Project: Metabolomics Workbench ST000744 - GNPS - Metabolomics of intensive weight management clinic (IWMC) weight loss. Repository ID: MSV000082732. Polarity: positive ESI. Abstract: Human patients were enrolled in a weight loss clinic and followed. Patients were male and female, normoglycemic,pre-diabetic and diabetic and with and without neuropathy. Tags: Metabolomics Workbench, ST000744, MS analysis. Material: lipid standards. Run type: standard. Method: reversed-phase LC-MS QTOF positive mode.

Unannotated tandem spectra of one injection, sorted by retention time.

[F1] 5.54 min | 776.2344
149.0423:8 207.0325:9 221.0821:8 223.0643:37 266.9998:38 281.0516:88 297.0868:40 341.0168:82 355.0728:222 371.1006:236 389.1141:22 415.0358:19 429.0913:100 445.1196:128 463.1279:7 503.1043:80 519.1346:26 725.1516:13 741.1978:105 776.2341:999

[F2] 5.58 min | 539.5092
59.0625:999 88.1129:417 105.0294:41 252.1269:73 261.1099:476 452.3986:61 452.4172:135 453.2683:160 479.2370:126 481.2717:152 481.2916:63 495.2981:64 497.2915:39 522.3942:40 522.4134:106 522.4667:53

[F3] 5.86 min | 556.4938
88.1129:312 89.0586:12 133.0850:52 177.1128:25 205.0867:13 267.0117:20 269.0993:40 306.1183:11 315.1706:54 371.2116:29 371.2324:122 413.2614:43 436.7964:25 521.3188:28 539.4009:76 539.4219:28 556.4949:999

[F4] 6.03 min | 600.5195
183.1353:30 185.1201:48 199.1315:48 277.2186:343 291.2303:49 295.2260:405 309.2413:488 327.2551:421 415.2579:39 565.4762:100 583.4927:999

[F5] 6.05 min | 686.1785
149.0230:315 167.0340:72 205.0866:84 207.0312:30 223.0632:74 266.9982:47 279.1597:346 281.0519:151 297.0792:68 355.0692:477 371.1009:358 373.0804:34 391.2846:999 408.3094:44 429.0898:71 686.1810:887

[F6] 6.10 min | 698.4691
119.0856:147 547.3986:40 681.4729:999

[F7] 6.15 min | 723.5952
516.5144:18 534.5197:7 540.5336:109 664.5270:209 723.5961:999

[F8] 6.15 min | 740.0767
556.5040:643 557.5103:567 680.4990:878 681.5035:999 740.0698:191

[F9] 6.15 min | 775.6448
184.0728:197 717.5875:999 775.6411:201

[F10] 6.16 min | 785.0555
488.2915:125 532.2957:195 556.4915:33 556.5254:150 724.6109:342 739.5694:337 739.6074:153 740.5462:115 755.0334:999 755.0663:97 755.5297:39 755.5491:77 755.5743:116 785.0556:951

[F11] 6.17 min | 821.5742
556.5034:76 680.4974:247 739.5677:999 821.5760:851

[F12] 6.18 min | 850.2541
223.0601:24 266.9978:43 281.0530:64 297.0830:41 341.0197:77 355.0687:312 371.1036:222 389.1342:18 429.0872:95 429.1189:19 445.1180:135 503.0986:55 519.1611:20 577.1125:23 680.4865:11 681.4957:14 739.5488:49 739.5901:12 740.5682:20 815.2090:100 815.2545:47 850.2469:999
